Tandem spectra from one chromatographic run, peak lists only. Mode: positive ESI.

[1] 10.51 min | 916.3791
{"masses": [610.8726, 611.8793, 612.8862, 613.8882, 614.8962, 616.5292, 617.5421, 618.5501],
 "heights": [9, 100, 84, 35, 4, 2, 2, 2]}

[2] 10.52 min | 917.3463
{"masses": [611.8777, 612.8859, 613.8903, 614.8941, 917.3460],
 "heights": [6, 59, 35, 4, 100]}

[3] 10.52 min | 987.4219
{"masses": [88.1129, 102.1288, 829.7139, 905.7588, 927.7448, 987.4249],
 "heights": [5, 2, 5, 100, 5, 32]}

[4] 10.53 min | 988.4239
{"masses": [88.1122, 102.1262, 599.5026, 687.5742, 715.6227, 905.7355, 905.7549, 906.7529, 928.7551, 971.8422, 988.4380],
 "heights": [11, 3, 3, 3, 6, 6, 2, 100, 5, 11, 96]}

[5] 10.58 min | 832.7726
{"masses": [507.4717, 509.4874, 533.4877, 535.5077, 537.5195, 547.4754, 549.4868, 559.5071, 559.6608, 561.5228, 561.5742, 563.5434, 573.4855, 573.5295, 574.4928, 575.4738, 575.4979, 587.5411, 589.5577, 797.7807, 815.7446, 815.7939, 829.7158, 830.0910, 832.7650],
 "heights": [1, 1, 3, 33, 19, 6, 1, 37, 1, 27, 1, 8, 10, 1, 3, 1, 6, 23, 3, 1, 19, 1, 1, 1, 100]}

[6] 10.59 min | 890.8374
{"masses": [575.5028, 576.5052, 576.5323, 577.5105, 579.5190, 588.5080, 589.5136, 590.5231, 591.5304, 592.5385, 593.5418, 595.5461, 601.5132, 602.5209, 603.5252, 604.5330, 604.5643, 605.5410, 615.5315, 616.5372, 617.5432, 619.5665, 873.7462, 873.7850],
 "heights": [40, 19, 5, 24, 4, 13, 34, 79, 100, 65, 90, 8, 22, 58, 65, 20, 5, 22, 4, 18, 52, 9, 7, 31]}

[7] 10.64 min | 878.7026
{"masses": [265.2523, 266.2563, 575.5036, 576.5069, 577.5152, 578.5215, 579.5244, 580.5366, 581.5402, 603.5349, 604.5375, 605.5405, 606.5540, 607.5545, 861.7812, 876.0012],
 "heights": [3, 2, 8, 25, 61, 97, 100, 21, 22, 26, 72, 81, 4, 5, 12, 5]}

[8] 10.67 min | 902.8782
{"masses": [247.2419, 263.2365, 265.2522, 339.2889, 341.3048, 575.5026, 577.5176, 601.5163, 603.5319, 604.5663, 604.9548, 605.1448, 605.3322, 605.5457, 629.5490, 867.7808, 885.7880, 899.9385],
 "heights": [2, 6, 7, 6, 3, 10, 10, 72, 100, 6, 6, 7, 4, 54, 18, 6, 38, 6]}

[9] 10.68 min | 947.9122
{"masses": [88.1130, 89.1166, 611.8703, 612.8808, 613.8715, 642.9207, 643.9333, 644.9489, 645.9477, 944.8636],
 "heights": [100, 11, 9, 4, 3, 3, 17, 14, 6, 6]}

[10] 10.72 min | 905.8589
{"masses": [575.5020, 576.5087, 579.5272, 580.5309, 581.5449, 582.5419, 601.5186, 602.5199, 603.5255, 604.5334, 605.5414, 606.5460, 607.5569, 608.5624, 630.5564, 631.5594, 632.5624, 870.7882, 888.8027],
 "heights": [4, 8, 4, 3, 3, 3, 5, 30, 65, 95, 100, 97, 46, 37, 3, 8, 12, 3, 22]}

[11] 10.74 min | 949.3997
{"masses": [88.1141, 102.1283, 612.8828, 613.9014, 642.9182, 643.9473, 644.9396, 645.9502, 646.9614, 830.7273, 864.7581, 889.7045, 889.7509, 946.7413, 949.4017],
 "heights": [2, 7, 20, 9, 2, 3, 38, 17, 3, 2, 12, 5, 2, 2, 100]}

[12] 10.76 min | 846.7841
{"masses": [254.2823, 547.4724, 549.4830, 551.5471, 561.4924, 563.5036, 573.5040, 573.5361, 575.5016, 577.5320, 587.5163, 589.5184, 601.5133, 603.5370, 829.7586, 829.8109, 846.7741],
 "heights": [3, 4, 8, 5, 3, 20, 4, 2, 73, 2, 4, 23, 4, 11, 2, 2, 100]}

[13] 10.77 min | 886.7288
{"masses": [266.2917, 537.5208, 538.5272, 539.5405, 564.5375, 565.5542, 576.5018, 587.5386, 589.5555, 599.5029, 600.5050, 600.6021, 601.5150, 602.5220, 603.5234, 604.5500, 605.5425, 612.5284, 613.5423, 613.5627, 627.5278, 628.5363, 629.5370, 869.7945],
 "heights": [2, 5, 8, 4, 4, 7, 2, 20, 19, 8, 25, 2, 60, 88, 100, 2, 3, 3, 4, 3, 8, 14, 32, 24]}

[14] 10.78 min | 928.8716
{"masses": [217.1955, 289.2535, 297.2585, 313.2751, 315.2684, 341.3055, 371.2940, 577.5172, 579.5345, 599.5043, 601.5182, 603.5334, 605.5491, 627.5339, 629.5476, 631.5630, 633.5825, 655.5658, 893.7924, 911.8047, 925.8591],
 "heights": [2, 4, 6, 4, 15, 5, 3, 3, 82, 7, 9, 8, 41, 100, 43, 20, 5, 77, 7, 77, 3]}

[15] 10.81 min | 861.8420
{"masses": [538.5247, 561.5206, 562.5257, 563.5380, 564.5415, 575.5024, 576.5004, 577.5179, 578.5208, 579.5345, 587.5360, 588.5413, 589.5567, 590.5560, 601.5178, 602.5230, 605.5500, 844.7803],
 "heights": [2, 20, 39, 44, 87, 10, 23, 12, 2, 12, 42, 100, 6, 13, 5, 10, 8, 41]}

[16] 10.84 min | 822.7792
{"masses": [523.5107, 523.5403, 537.4673, 537.5177, 537.5521, 549.5232, 551.5427, 563.5383, 565.5028, 577.5232, 577.5563, 805.7642],
 "heights": [42, 3, 2, 18, 5, 100, 14, 60, 2, 13, 12, 19]}

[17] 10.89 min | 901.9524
{"masses": [59.0618, 577.5234, 579.5378, 600.5159, 601.5250, 602.5262, 603.5120, 603.5549, 604.5361, 605.5447, 606.5332, 617.5251, 628.5426, 629.5220, 630.5494, 884.7462, 884.7809, 884.8055],
 "heights": [4, 63, 60, 8, 45, 100, 29, 43, 62, 75, 4, 4, 9, 8, 4, 17, 9, 11]}

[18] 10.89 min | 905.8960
{"masses": [265.2519, 575.5040, 576.5057, 577.5182, 578.5209, 580.5367, 603.5337, 604.5377, 605.5493, 606.5523, 607.5657, 608.5689, 631.5660, 632.5692, 888.8093, 902.9496],
 "heights": [2, 4, 6, 4, 7, 2, 64, 98, 65, 100, 18, 33, 6, 13, 8, 4]}

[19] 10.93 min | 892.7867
{"masses": [563.5027, 565.5179, 577.5185, 579.5334, 591.5344, 593.5496, 605.5499, 607.5657, 619.5660, 633.5815, 875.8030, 889.9851],
 "heights": [3, 5, 30, 20, 100, 92, 76, 5, 44, 3, 3, 3]}

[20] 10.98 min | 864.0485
{"masses": [563.5383, 564.5414, 566.5552, 577.5171, 578.5209, 589.5539, 590.5574, 592.5742, 604.5350, 846.7968],
 "heights": [41, 78, 4, 10, 21, 45, 100, 3, 5, 26]}

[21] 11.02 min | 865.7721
{"masses": [313.2774, 552.5096, 562.5253, 563.5399, 564.5425, 565.5482, 566.5520, 567.5491, 567.5693, 568.5612, 576.4968, 577.4908, 577.5112, 578.5162, 579.5238, 580.5250, 580.5460, 581.5359, 589.5540, 590.5587, 591.5646, 592.5686, 592.6239, 593.5676, 594.5790, 605.5355, 848.8062, 865.7755],
 "heights": [3, 5, 3, 10, 32, 39, 53, 11, 20, 25, 8, 3, 12, 16, 11, 7, 3, 6, 17, 37, 95, 86, 4, 5, 2, 3, 29, 100]}

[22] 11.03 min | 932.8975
{"masses": [549.4860, 577.5201, 603.5351, 605.5511, 631.5671, 633.5815, 659.5980, 687.6268, 915.8361, 929.8777],
 "heights": [4, 42, 13, 65, 63, 100, 44, 3, 7, 3]}

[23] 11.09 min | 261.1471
{"masses": [82.9996, 86.0764, 98.9758, 99.9754, 99.9820, 110.9786, 139.9995, 140.0141, 140.9677, 141.0018, 141.0369, 158.9892, 159.0002, 159.0343, 160.0030, 160.0354, 178.0567, 201.0199, 201.0299, 201.0657, 201.0809, 219.1262, 261.1499],
 "heights": [9, 9, 100, 7, 32, 7, 22, 4, 18, 71, 12, 8, 27, 73, 17, 19, 9, 5, 9, 24, 14, 10, 31]}

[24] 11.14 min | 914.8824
{"masses": [315.2682, 565.5538, 575.5042, 603.5307, 613.5556, 615.5655, 627.5367, 628.5414, 629.5436, 631.5574, 641.5855, 655.5655, 656.5795, 657.5791, 897.8225],
 "heights": [4, 100, 3, 2, 26, 2, 9, 9, 13, 4, 22, 12, 2, 9, 58]}

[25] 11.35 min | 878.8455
{"masses": [551.5430, 563.5389, 565.5534, 577.5347, 577.5892, 578.5226, 579.5675, 591.5627, 593.5494, 593.5829, 604.5427, 605.5864, 607.5961, 619.5713, 619.6007, 633.6188, 861.8278, 878.8362],
 "heights": [2, 7, 11, 31, 2, 5, 51, 24, 4, 4, 2, 74, 2, 2, 2, 3, 14, 100]}

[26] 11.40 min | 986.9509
{"masses": [263.2367, 601.5172, 603.5326, 629.5496, 685.6111, 687.6273, 689.6416, 713.6432, 951.8691, 969.8757, 983.7516],
 "heights": [3, 91, 11, 3, 9, 100, 87, 3, 2, 19, 3]}

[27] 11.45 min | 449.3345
{"masses": [59.0632, 88.1103, 102.1323, 123.1386, 325.9258, 328.9721, 350.3337, 414.3294, 449.3393],
 "heights": [42, 2, 5, 1, 1, 2, 1, 1, 100]}

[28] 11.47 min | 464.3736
{"masses": [57.0722, 74.0980, 88.1149, 127.0859, 148.0612, 207.0396, 326.9811, 327.0411, 341.0108, 343.0226, 431.0680, 431.0900, 447.1178, 447.3665, 447.4187, 464.3702],
 "heights": [3, 100, 19, 2, 3, 6, 3, 5, 21, 52, 10, 15, 60, 4, 2, 95]}

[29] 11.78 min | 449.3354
{"masses": [59.0630, 102.1289, 449.3399],
 "heights": [46, 1, 100]}

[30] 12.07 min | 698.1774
{"masses": [521.1386, 594.1698, 638.1573, 656.1678, 698.1788],
 "heights": [12, 20, 100, 5, 54]}

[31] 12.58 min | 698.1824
{"masses": [498.1543, 521.1400, 594.1652, 638.1561, 656.1665, 698.1765],
 "heights": [2, 13, 19, 100, 4, 52]}

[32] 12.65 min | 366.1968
{"masses": [88.1134, 181.0629, 201.0456, 223.1050, 263.0174, 279.0930, 282.1769, 305.9431, 314.9221, 331.9528, 366.1991],
 "heights": [58, 2, 12, 5, 5, 100, 5, 2, 3, 4, 36]}

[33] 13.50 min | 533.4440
{"masses": [115.0216, 143.0156, 143.1183, 144.0172, 161.0255, 278.2183, 329.2153, 330.2207, 473.2795, 516.3596, 516.4132, 533.4385],
 "heights": [3, 19, 5, 5, 2, 2, 13, 20, 5, 11, 100, 41]}

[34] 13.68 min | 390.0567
{"masses": [64.9812, 80.9467, 107.9665, 128.9550, 149.0279, 222.9683, 256.9630, 264.0273, 271.9379, 294.9160, 304.9682, 304.9985, 312.9335, 329.8629, 329.8891, 329.9548, 329.9997, 346.0275, 348.9912, 355.0663, 355.2722, 357.0702, 371.8965],
 "heights": [7, 10, 12, 10, 11, 39, 23, 28, 10, 35, 63, 10, 5, 55, 55, 55, 11, 100, 27, 33, 41, 11, 17]}

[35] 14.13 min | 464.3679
{"masses": [73.0482, 74.0980, 88.1126, 102.1286, 147.0607, 149.0234, 207.0314, 223.0659, 341.0219, 342.0215, 343.0202, 429.0895, 431.0863, 447.1187],
 "heights": [2, 100, 15, 2, 4, 8, 4, 3, 17, 8, 48, 14, 33, 50]}

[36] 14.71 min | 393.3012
{"masses": [57.0733, 71.0871, 72.0908, 113.1323, 121.0282, 122.0325, 149.0228, 150.0264, 151.0278, 167.0335, 168.0371, 169.0380, 263.1563, 272.9384, 280.1606, 281.1639, 333.0140, 376.2765],
 "heights": [3, 5, 2, 3, 2, 2, 100, 94, 60, 10, 11, 9, 3, 5, 6, 10, 3, 2]}

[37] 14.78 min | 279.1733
{"masses": [54.9883, 98.9762, 149.0234, 158.9955, 159.0326, 201.0462, 205.0858, 219.0164, 219.0546, 219.0899],
 "heights": [3, 100, 32, 32, 68, 15, 3, 2, 19, 15]}

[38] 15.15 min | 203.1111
{"masses": [60.0469, 71.9542, 82.9990, 101.0087, 101.9501, 101.9715, 102.0928, 102.1289, 111.0036, 125.0250, 142.9763, 143.0208, 143.0338, 143.0547, 161.0671, 161.0909, 161.0986, 161.9661, 162.0091, 168.1050, 186.1212, 203.1125],
 "heights": [3, 8, 100, 68, 40, 4, 30, 20, 5, 3, 4, 8, 4, 90, 5, 7, 2, 8, 10, 5, 4, 39]}

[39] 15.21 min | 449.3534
{"masses": [59.0630],
 "heights": [100]}

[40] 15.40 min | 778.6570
{"masses": [193.0171, 209.0121, 221.0470, 237.0415, 461.2867, 473.3286, 713.5699, 725.6131, 743.6180, 761.6285, 778.6589],
 "heights": [5, 2, 18, 3, 6, 29, 2, 8, 100, 11, 85]}

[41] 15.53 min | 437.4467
{"masses": [71.0894, 88.1129, 102.1298, 149.0233, 150.0264, 256.9612, 350.3452, 354.2095, 377.1264, 377.1808, 377.1994, 377.2473, 392.2945, 402.3313, 420.3343, 437.4428],
 "heights": [2, 100, 8, 17, 8, 16, 15, 3, 6, 8, 24, 11, 19, 3, 12, 68]}

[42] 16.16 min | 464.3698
{"masses": [74.0982, 88.1121, 147.0703, 149.0210, 207.0288, 223.0655, 326.9878, 341.0135, 341.0255, 342.0220, 343.0158, 343.0436, 429.0804, 429.3662, 431.0863, 447.1173, 447.1670, 447.3550, 464.3722],
 "heights": [80, 7, 2, 2, 4, 3, 2, 2, 4, 6, 26, 2, 8, 4, 23, 40, 2, 4, 100]}

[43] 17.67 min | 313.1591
{"masses": [65.0414, 91.0552, 105.0297, 149.0231, 187.0331, 205.0851, 239.0681, 269.0343, 296.1947],
 "heights": [3, 75, 7, 100, 5, 22, 2, 12, 5]}

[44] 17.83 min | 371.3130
{"masses": [59.0622, 88.1128, 100.1178, 101.0599, 111.0440, 129.0542, 129.0642, 147.0636, 227.0927, 241.1829, 248.1382, 259.1902, 265.0289, 267.0008, 281.0708, 284.1601, 310.9330, 311.0662, 312.1625, 353.1782, 353.3293, 354.1599, 354.1929, 354.2155, 354.2504, 354.3098, 354.3748, 355.0713],
 "heights": [93, 36, 18, 41, 31, 100, 15, 47, 14, 56, 11, 29, 33, 30, 11, 30, 16, 24, 12, 17, 17, 47, 9, 13, 34, 17, 51, 47]}

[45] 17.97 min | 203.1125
{"masses": [82.9989, 98.9784, 101.0089, 101.9442, 101.9550, 102.0891, 111.0031, 125.0190, 142.9406, 143.0180, 143.0311, 143.0553, 145.0627, 161.0633, 161.1001, 162.0087, 174.0853, 203.1136],
 "heights": [100, 2, 72, 4, 3, 9, 7, 2, 4, 16, 3, 82, 2, 8, 4, 4, 3, 32]}

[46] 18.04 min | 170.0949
{"masses": [65.0417, 66.0485, 86.0320, 92.0518, 93.0587, 127.0497, 128.0376, 128.0436, 128.0671, 152.0585, 153.0675, 154.0728, 170.0954],
 "heights": [6, 4, 1, 8, 20, 3, 1, 6, 3, 1, 5, 2, 100]}

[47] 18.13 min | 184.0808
{"masses": [59.0628, 82.9989, 84.0888, 100.1150, 101.0087, 105.0305, 124.0233, 125.1063, 142.0570, 142.0956, 143.0569, 166.1206, 184.0826],
 "heights": [2, 100, 5, 3, 45, 3, 38, 5, 10, 3, 57, 3, 35]}

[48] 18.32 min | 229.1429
{"masses": [59.0547, 83.0875, 89.0327, 91.0618, 98.9787, 101.0624, 102.0962, 111.0428, 127.0477, 127.0861, 127.9553, 128.0723, 141.1228, 150.0668, 154.9368, 168.9790, 169.0652, 169.0875, 176.1515, 187.0649, 187.1115, 187.1467, 188.0110, 211.0701, 211.1029, 211.1318, 212.0843, 212.1363],
 "heights": [22, 33, 27, 19, 32, 24, 24, 72, 41, 100, 32, 62, 19, 54, 15, 21, 26, 47, 43, 28, 66, 61, 17, 23, 23, 44, 23, 23]}

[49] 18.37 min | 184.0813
{"masses": [82.9990, 84.0853, 101.0096, 101.0224, 101.1111, 101.9510, 124.0243, 125.1049, 143.0549, 184.0836],
 "heights": [100, 5, 44, 9, 8, 9, 52, 8, 38, 12]}

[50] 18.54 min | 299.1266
{"masses": [57.0743, 85.0404, 96.9510, 98.9736, 130.9384, 136.9271, 152.9081, 152.9256, 153.0198, 153.0329, 156.1002, 156.1196, 171.0797, 186.9997, 198.1178, 209.0796, 212.9387, 216.9505, 236.9279, 238.9613, 243.0638, 256.0759, 256.9600, 257.1170, 257.9607, 280.9268, 280.9468, 299.1239],
 "heights": [5, 3, 20, 3, 85, 3, 4, 4, 5, 3, 3, 3, 3, 100, 3, 4, 4, 5, 4, 2, 64, 3, 3, 2, 7, 14, 2, 65]}

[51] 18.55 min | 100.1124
{"masses": [53.0417, 55.0572, 58.0694, 83.0878, 83.9119, 100.1146],
 "heights": [4, 100, 3, 77, 2, 89]}

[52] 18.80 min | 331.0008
{"masses": [80.9763, 91.0540, 92.0578, 98.9855, 149.0216, 150.0261, 154.9302, 174.9922, 176.9884, 206.0945, 211.0275, 226.9201, 228.8477, 252.9964, 253.0187, 254.0320, 255.0026, 270.9098, 270.9829, 272.9720, 286.9575, 312.9082, 312.9294, 312.9457, 314.1478, 314.1662, 314.1791, 331.0031],
 "heights": [11, 14, 7, 91, 29, 14, 5, 19, 44, 10, 7, 11, 6, 33, 9, 6, 28, 7, 4, 6, 4, 4, 6, 4, 15, 5, 6, 100]}

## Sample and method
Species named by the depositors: Homo sapiens
Dataset: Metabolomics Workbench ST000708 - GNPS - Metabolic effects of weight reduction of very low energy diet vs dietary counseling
